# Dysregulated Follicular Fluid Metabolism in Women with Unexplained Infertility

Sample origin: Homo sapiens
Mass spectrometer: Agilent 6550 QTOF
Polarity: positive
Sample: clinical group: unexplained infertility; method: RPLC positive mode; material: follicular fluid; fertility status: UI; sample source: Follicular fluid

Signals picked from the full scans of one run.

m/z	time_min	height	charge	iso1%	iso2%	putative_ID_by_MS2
299.1593	8.00	3.6e4	1	20	-
295.1640	8.00	3.1e4	-	-	-
552.3110	8.04	1.7e5	1	29	9
316.3172	8.04	1.3e5	1	18	-
529.2345	8.04	5.8e4	1	28	14
443.2032	8.04	4.7e4	1	29	-
543.2708	8.04	4.4e4	1	31	-
372.3053	8.04	3.0e4	-	-	-
638.3450	8.04	2.6e4	1	40	-
256.2961	8.08	2.6e5	1	17	-
271.2014	8.08	2.9e4	-	-	-
560.3354	8.13	9.0e4	1	29	-
131.0834	8.13	7.2e4	1	12	-
496.2841	8.13	3.1e4	-	-	-
537.2618	8.13	2.7e4	-	-	-
440.3510	8.13	2.6e4	1	29	-
468.3029	8.17	3.0e5	1	24	4	C22H47NO7P+
562.3515	8.17	2.3e5	1	29	-
508.2840	8.17	1.3e5	1	30	-
461.2493	8.17	1.1e5	-	-	-
513.2404	8.17	1.0e5	1	27	-
429.2202	8.17	1.0e5	1	24	-
539.2783	8.17	7.3e4	1	33	-
490.2842	8.17	3.6e4	-	-	-
485.2674	8.17	3.4e4	1	30	-
493.2735	8.17	2.7e4	-	-	-
443.2353	8.17	2.7e4	-	-	-
145.0987	8.17	2.6e4	-	-	-
326.2065	8.17	2.6e4	-	-	-
538.3314	8.21	5.0e5	1	32	6
632.3572	8.21	3.8e5	1	33	-
510.3001	8.21	3.2e5	1	28	-
604.3261	8.21	2.7e5	1	29	-
515.2572	8.21	2.5e5	1	26	-
524.3132	8.21	1.2e5	1	28	-
464.2942	8.21	3.8e4	1	34	-
447.2293	8.21	3.6e4	1	30	-
397.1955	8.21	3.5e4	1	27	-
419.2287	8.21	3.0e4	-	-	-
634.3730	8.25	9.7e5	1	34	8
606.3425	8.25	7.6e5	1	31	8
611.2972	8.25	2.8e5	1	29	7
536.3159	8.25	2.7e5	1	31	-
557.2889	8.25	5.2e4	1	36	-
365.1711	8.25	3.0e4	-	-	-
484.3772	8.25	3.0e4	1	28	-
483.2512	8.25	3.0e4	1	32	-
309.1805	8.30	1.6e5	1	20	5	C21H25O2+
369.2005	8.30	7.7e4	1	22	-
387.2083	8.30	3.7e4	1	22	-
512.3224	8.30	3.4e4	1	32	-
399.3208	8.30	2.8e4	-	-	-
555.2742	8.30	2.8e4	1	40	-
277.1535	8.30	2.7e4	-	-	-
574.3513	8.34	1.1e5	1	31	18
516.2967	8.34	5.6e4	-	-	-
401.2251	8.34	4.6e4	1	28	-
625.3163	8.34	3.8e4	1	34	-
327.1901	8.34	3.6e4	1	26	-
341.2046	8.34	3.6e4	1	23	-
391.2047	8.34	3.3e4	-	-	-
497.2718	8.34	2.7e4	1	37	26
494.3185	8.38	5.0e5	1	23	-
624.3649	8.38	1.9e5	1	34	7
648.3859	8.38	1.6e5	1	29	-
478.3080	8.38	1.4e5	1	26	-
596.3354	8.38	1.4e5	1	32	8
459.2322	8.38	1.0e5	1	27	-
502.2866	8.38	8.8e4	1	27	13
455.2361	8.38	6.8e4	-	-	-
433.2513	8.38	5.2e4	1	29	-
601.2926	8.38	4.7e4	1	37	-
551.2783	8.38	4.4e4	-	-	-
398.3203	8.38	4.3e4	-	-	-
697.3318	8.38	4.1e4	1	35	-
413.2982	8.38	3.1e4	-	-	-
528.4029	8.38	3.1e4	1	29	-
646.3732	8.42	5.2e5	1	34	-
522.3016	8.42	4.9e5	1	31	-
618.3418	8.42	4.2e5	1	30	-
527.2568	8.42	3.8e5	1	30	-
720.4080	8.42	1.9e5	1	35	-
692.3772	8.42	1.7e5	1	33	9
623.2967	8.42	1.4e5	-	-	-
473.2470	8.42	1.2e5	1	28	12
395.1800	8.42	7.7e4	1	23	-
289.1541	8.42	3.7e4	1	21	-
361.2679	8.42	3.3e4	1	24	-
363.1542	8.42	3.1e4	1	27	-
317.1509	8.42	3.1e4	1	26	-
395.2129	8.42	2.9e4	1	25	-
331.1633	8.42	2.8e4	1	24	-
569.2892	8.42	2.6e4	1	44	-
550.3314	8.46	1.2e6	1	33	9
441.2216	8.46	1.9e5	1	27	-
505.2731	8.46	1.5e5	-	-	-
482.3176	8.46	8.6e4	1	25	-
413.2258	8.46	7.7e4	1	25	-
399.2112	8.46	7.4e4	1	25	-
367.1849	8.46	7.1e4	1	25	-
652.3611	8.46	6.4e4	1	38	-
335.1601	8.46	5.8e4	1	27	-
307.1644	8.46	5.7e4	1	21	-
381.1998	8.46	5.2e4	1	24	-
409.1968	8.46	4.8e4	1	28	-
349.1747	8.46	4.2e4	1	23	-
363.1904	8.46	2.9e4	-	-	-
542.3158	8.50	3.1e5	1	32	-
330.3319	8.50	1.5e5	1	19	-
566.3195	8.50	6.0e4	1	31	-
526.2887	8.50	3.4e4	-	-	-
662.4015	8.55	6.8e4	1	33	-
660.3858	8.55	3.0e4	1	35	-
454.2882	8.55	2.9e4	1	40	-
520.3341	8.59	5.4e6	1	27	-	LPC 18:2, C26H50NO7P [M+H]+
734.4235	8.59	2.5e5	1	34	-
706.3926	8.59	2.5e5	1	33	-
638.3813	8.59	1.4e5	1	36	-
610.3503	8.59	1.1e5	1	34	-
732.4071	8.59	8.9e4	1	39	-
704.3763	8.59	8.2e4	1	37	-
502.3206	8.59	7.1e4	1	25	-
711.3478	8.59	5.0e4	1	37	-
615.3093	8.59	4.0e4	1	32	-
637.3697	8.59	2.7e4	-	-	-
544.3335	8.64	1.5e6	1	28	-	C26H52NNaO7P+
184.0706	8.64	1.7e5	1	5	-
424.3362	8.64	6.8e4	1	27	-
568.3331	8.69	3.0e5	1	29	-
400.3361	8.84	7.6e4	1	26	5
792.4271	8.84	2.7e4	1	41	-
746.4226	8.92	9.0e4	1	37	-
718.3919	8.92	8.9e4	1	36	-
991.6623	8.96	2.7e6	1	53	16
496.3362	9.01	1.0e7	1	34	5	LPC 16:0, C24H50NO7P [M+H]+
664.3140	9.01	3.4e4	1	40	-
578.3601	9.01	2.9e4	1	39	-
650.3825	9.07	3.3e5	1	34	10
622.3510	9.07	1.9e5	1	36	-
104.1053	9.07	5.0e4	1	7	-
518.3159	9.11	4.6e5	1	26	-	C24H50NNaO7P+
478.3230	9.11	2.5e5	1	24	-
426.3514	9.11	8.8e4	1	25	-
627.3070	9.11	6.1e4	1	33	-
804.4275	9.11	5.5e4	1	44	-
762.4521	9.11	3.5e4	1	61	-
806.4441	9.18	2.0e5	1	41	-
834.4744	9.18	1.6e5	1	39	-
832.4584	9.18	5.4e4	1	40	-
530.3417	9.18	4.9e4	1	37	-
570.3455	9.18	4.3e4	1	31	-
811.3993	9.18	3.6e4	1	39	-
977.6785	9.18	3.0e4	1	49	-
515.3057	9.18	2.7e4	2	52	-
522.3492	9.22	2.5e6	1	26	-	LPC 18:1, C26H52NO7P [M+H]+
710.4024	9.22	1.6e5	1	37	-
738.4332	9.22	1.5e5	1	38	-
554.3407	9.22	1.2e5	1	35	8
666.3301	9.22	7.3e4	1	35	12
708.3864	9.22	5.6e4	1	42	-
526.3103	9.22	5.5e4	-	-	-
485.2790	9.22	2.9e4	1	33	-
509.2823	9.26	5.1e4	1	36	11
892.4787	9.26	4.7e4	1	45	-
774.4530	9.26	3.3e4	1	43	-
818.4444	9.31	2.2e5	1	42	26
480.3385	9.31	1.9e5	1	23	-
846.4748	9.31	1.6e5	1	42	25
796.4380	9.31	7.4e4	1	46	13
531.2663	9.31	7.4e4	1	31	-
504.3372	9.31	5.5e4	1	32	-
715.3584	9.31	4.3e4	1	40	-
823.3990	9.31	4.3e4	-	-	-
431.2158	9.31	2.8e4	1	29	-
477.2566	9.31	2.6e4	1	34	24
482.3544	9.35	2.6e5	1	24	4
510.3498	9.35	1.3e5	1	25	5
736.4181	9.35	9.4e4	1	41	-
358.3624	9.35	6.6e4	1	23	-
825.4665	9.35	3.4e4	-	-	-
572.3626	9.35	2.7e4	1	36	-
750.4353	9.40	6.4e5	1	45	16
722.4045	9.40	6.1e5	1	42	16
727.3592	9.40	2.1e5	1	38	-
678.4131	9.40	1.1e5	1	39	11
655.3383	9.40	4.4e4	-	-	-
609.2774	9.40	3.6e4	1	37	-
535.2669	9.40	3.6e4	1	33	-
567.2889	9.40	3.4e4	1	37	-
165.0669	9.40	2.8e4	-	-	-
906.4960	9.44	2.7e5	1	46	-
508.3694	9.44	1.9e5	1	26	-
904.4796	9.44	8.6e4	1	46	-
548.3619	9.44	7.6e4	1	32	-
384.0767	9.44	6.3e4	1	17	-
440.4032	9.44	5.6e4	1	29	-
862.5040	9.44	4.9e4	1	41	-
911.4513	9.44	4.6e4	1	47	-
200.0343	9.44	4.3e4	-	-	-
397.3044	9.44	4.1e4	1	26	-
115.0521	9.44	4.0e4	-	-	-
640.3769	9.44	3.8e4	1	48	-
141.0674	9.44	3.1e4	-	-	-
395.2915	9.44	3.0e4	1	29	-
705.3735	9.44	2.6e4	-	-	-
614.3603	9.44	2.6e4	-	-	-
626.3620	9.49	1.8e5	1	41	13
934.5260	9.49	1.5e5	1	46	-
631.3180	9.49	9.9e4	-	-	-
808.4391	9.49	8.5e4	1	43	-
815.4101	9.49	5.3e4	1	41	-
932.5096	9.49	5.0e4	1	50	-
609.3327	9.49	4.8e4	-	-	-
642.3921	9.49	3.9e4	1	44	16
545.2838	9.49	2.7e4	-	-	-
654.3935	9.54	2.7e5	1	39	11
810.4544	9.54	2.4e5	1	42	-
327.2665	9.54	6.2e4	1	22	-
766.4613	9.54	2.8e4	1	44	-
838.4847	9.59	1.9e5	1	44	-
540.4189	9.59	7.4e4	1	33	-
546.3472	9.64	4.5e5	1	27	-
918.4957	9.64	1.7e5	1	46	-
506.3539	9.64	1.5e5	1	28	-
836.4703	9.64	9.1e4	1	43	-
992.5297	9.64	2.8e4	1	51	22
524.3660	9.68	7.5e6	1	30	5	LPC 18:0, C26H54NO7P [M+H]+
896.4888	9.68	5.2e4	1	50	18
874.5040	9.68	3.1e4	1	44	24
923.4505	9.68	2.8e4	-	-	-
543.3344	9.68	2.5e4	2	47	-
364.0511	9.73	1.5e5	1	16	-
946.5259	9.73	1.1e5	1	46	26
550.3770	9.73	4.5e4	1	32	-
822.4557	9.77	6.0e5	1	50	19
850.4868	9.77	5.4e5	1	52	19
778.4642	9.77	1.1e5	1	43	13
740.4315	9.77	5.3e4	1	48	-
487.2738	9.77	3.1e4	1	25	-
827.4105	9.82	1.4e5	1	45	15
468.4341	9.82	5.5e4	1	31	-
714.4131	9.82	3.7e4	1	47	-
962.5543	9.82	3.4e4	1	48	-
755.3903	9.82	3.0e4	-	-	-
754.4454	9.87	3.6e5	1	46	13
726.4141	9.87	2.5e5	1	45	16
910.5057	9.87	2.2e5	1	49	-
731.3695	9.87	9.3e4	1	42	-
908.4928	9.87	6.9e4	1	52	-
742.4438	9.87	5.7e4	1	42	-
391.2780	9.87	4.5e4	1	23	-
638.3310	9.92	9.4e5	1	34	9
938.5360	9.92	1.7e5	1	48	-
648.3315	9.92	1.4e5	1	41	14
568.4494	9.92	5.9e4	1	32	-
915.4612	9.92	4.4e4	1	46	-
413.2599	9.92	3.8e4	1	28	-
996.5400	9.92	3.5e4	1	59	21
812.4561	9.92	3.1e4	1	55	-
866.5118	9.92	3.0e4	1	48	-
668.3417	9.92	2.7e4	1	46	-
637.2989	9.97	1.6e6	-	-	-
682.3565	9.97	4.3e5	1	36	7
581.2360	9.97	1.3e5	1	27	6
654.3248	9.97	8.7e4	-	-	-
659.2791	9.97	7.9e4	1	34	-
936.5221	9.97	7.7e4	1	48	-
974.6274	9.97	6.1e4	1	58	-
510.3841	9.97	4.9e4	1	28	-
621.3078	9.97	3.5e4	1	36	-
606.3107	10.01	2.9e5	1	35	9
664.3512	10.01	1.6e5	1	36	-
449.3406	10.01	4.6e4	1	33	-
675.6671	10.01	3.9e4	1	44	-
674.3475	10.01	3.1e4	1	52	-
338.3377	10.06	1.4e6	1	21	2
922.5073	10.06	5.1e5	1	55	22
927.4628	10.06	1.2e5	1	54	-
878.5158	10.06	1.1e5	1	49	16
321.3105	10.06	8.4e4	1	21	-
814.4648	10.06	6.0e4	1	45	22
840.4842	10.06	5.8e4	1	51	-
950.5380	10.11	4.7e5	1	57	21
854.4973	10.11	3.9e5	1	50	18
826.4660	10.11	3.2e5	1	50	19
831.4212	10.11	9.2e4	1	46	-
842.4957	10.11	8.3e4	1	45	24
456.4344	10.11	8.1e4	1	29	-
381.3127	10.11	7.6e4	1	24	13
632.3254	10.11	6.4e4	1	37	-
299.1346	10.11	4.5e4	1	16	-
912.5070	10.11	3.8e4	1	52	-
782.4746	10.11	3.4e4	1	49	20
623.3869	10.16	3.2e4	1	41	-
966.5629	10.16	3.0e4	1	50	-
666.3670	10.20	2.7e5	1	37	11
914.5163	10.20	8.4e4	1	52	23
940.5361	10.20	5.4e4	1	53	-
758.4575	10.20	5.1e4	1	48	18
676.3620	10.20	3.7e4	1	52	19
730.4265	10.20	3.3e4	1	68	-
942.5465	10.25	8.6e4	1	49	24
978.5663	10.25	7.9e4	1	54	20
931.4724	10.25	6.9e4	1	51	-
368.4192	10.25	3.0e4	1	32	-
926.5177	10.31	3.4e5	1	57	24
954.5485	10.31	3.3e5	1	57	20
634.3414	10.31	9.9e4	1	37	11
577.4742	10.31	6.5e4	1	36	-
617.4662	10.31	5.9e4	1	37	-
279.2272	10.31	4.0e4	1	18	-
723.4376	10.31	3.6e4	1	46	-
882.5263	10.31	3.2e4	1	53	22
484.4664	10.36	3.0e5	1	30	5
619.4823	10.36	1.1e5	1	34	8
858.5082	10.36	6.2e4	1	57	23
830.4772	10.36	5.4e4	1	63	28
503.3863	10.36	5.3e4	1	34	-
575.4576	10.36	3.3e4	-	-	-
281.2428	10.36	2.8e4	-	-	-
435.3596	10.42	5.9e4	1	31	-
559.4635	10.42	4.9e4	1	38	-
823.4873	10.42	3.1e4	1	62	26
982.5768	10.42	2.8e4	1	58	26
930.5287	10.48	6.8e4	1	64	31
958.5590	10.48	6.3e4	1	59	24
512.4977	10.53	1.8e6	1	32	5
824.3569	10.53	9.2e4	1	45	13
561.4790	10.53	3.5e4	1	38	-
727.4487	10.53	3.4e4	1	47	-
673.5181	10.53	3.2e4	1	41	-
429.3662	10.53	3.1e4	-	-	-
576.4595	10.53	3.0e4	-	-	-
531.4016	10.59	3.4e5	1	30	8
557.4328	10.59	4.1e4	1	38	-
553.3830	10.59	3.2e4	-	-	-
827.4969	10.66	3.6e4	1	55	-
489.4049	10.66	3.5e4	1	33	-
540.5288	10.71	1.5e6	1	33	6
675.5355	10.71	2.4e5	1	38	10	SM 32:1;O2, C37H75N2O6P [M+H]+
723.5299	10.71	3.2e4	-	-	-
701.5520	10.77	8.3e5	1	44	-	SM 34:2;O2, C39H77N2O6P [M+H]+
184.0703	10.77	1.1e5	1	6	-
689.5500	10.77	7.3e4	1	38	12
725.5421	10.77	5.4e4	1	41	-
727.5622	10.77	2.6e4	1	43	-
703.5671	10.84	2.4e6	1	40	11
708.5043	10.84	5.9e5	1	47	10
663.4467	10.84	4.7e5	1	46	10
607.3822	10.84	4.3e4	1	38	-
730.5293	10.84	2.7e4	1	42	-
568.5593	10.90	3.0e5	1	35	6
729.5816	10.90	1.6e5	1	47	-
780.5437	10.90	7.5e4	1	46	-	C42H80NNaO8P+
724.5197	10.90	6.4e4	-	-	-
756.5441	10.90	5.3e4	1	42	-
750.5333	10.90	4.1e4	1	43	-
748.5194	10.90	3.2e4	1	47	-
758.5618	11.03	1.4e6	1	42	-	PC 34:2, C42H80NO8P [M+H]+
782.5617	11.03	1.1e6	1	44	-
806.5612	11.03	4.7e5	1	49	-	PC 38:6, C46H80NO8P [M+H]+
752.5489	11.03	3.2e4	1	45	-
784.5756	11.16	3.9e5	1	39	-
766.5642	11.21	3.4e4	1	45	-
768.5800	11.26	6.1e4	1	44	-
794.5958	11.36	5.1e4	1	46	-
760.5768	11.51	5.0e5	1	42	-	PC 34:1, C42H82NO8P [M+H]+
731.5964	11.51	6.3e4	1	45	20	SM 36:1;O2, C41H83N2O6P [M+H]+
734.5606	11.51	3.6e4	1	41	9
810.5932	11.57	5.6e5	1	54	-
834.5917	11.57	1.6e5	1	50	-
786.5938	11.66	1.3e6	1	44	-	PC 36:2, C44H84NO8P [M+H]+
812.6073	11.66	3.7e5	1	42	21	PC 38:3, C46H86NO8P [M+H]+
796.6116	11.66	8.7e4	1	45	25
757.6121	11.66	3.1e4	-	-	-
746.5968	11.66	3.1e4	1	41	19
762.5877	11.70	8.5e4	1	31	7
838.6205	11.70	3.3e4	1	51	21
822.6267	11.70	2.6e4	1	45	-
811.6606	11.77	4.9e5	1	64	-	SM 42:3;O2, C47H91N2O6P [M+H]+
759.6284	11.77	1.7e5	-	-	-
824.6431	11.77	3.5e4	1	48	-
809.6409	11.77	3.1e4	-	-	-
785.6452	11.84	3.7e5	-	-	-	SM 40:2;O2, C45H89N2O6P [M+H]+
872.7596	11.84	4.7e4	1	55	-
773.6419	11.84	4.0e4	1	56	17
850.6575	11.84	3.5e4	1	51	-
369.3468	11.89	2.7e5	1	25	3
874.7762	11.89	1.6e5	1	56	-
799.6599	11.89	1.4e5	1	51	-	SM 41:2;O2, C46H91N2O6P [M+H]+
900.7910	11.89	9.3e4	1	56	-
926.8051	11.89	3.6e4	1	58	-
876.6731	11.89	3.3e4	1	54	-
898.7743	11.89	3.2e4	1	57	-
850.7741	11.89	2.9e4	1	51	24
848.7590	11.89	2.7e4	1	50	-
902.8072	11.93	1.9e5	1	57	-
904.8216	11.93	1.6e5	1	48	16
876.7909	11.93	1.5e5	1	50	-
928.8209	11.93	4.7e4	1	57	-
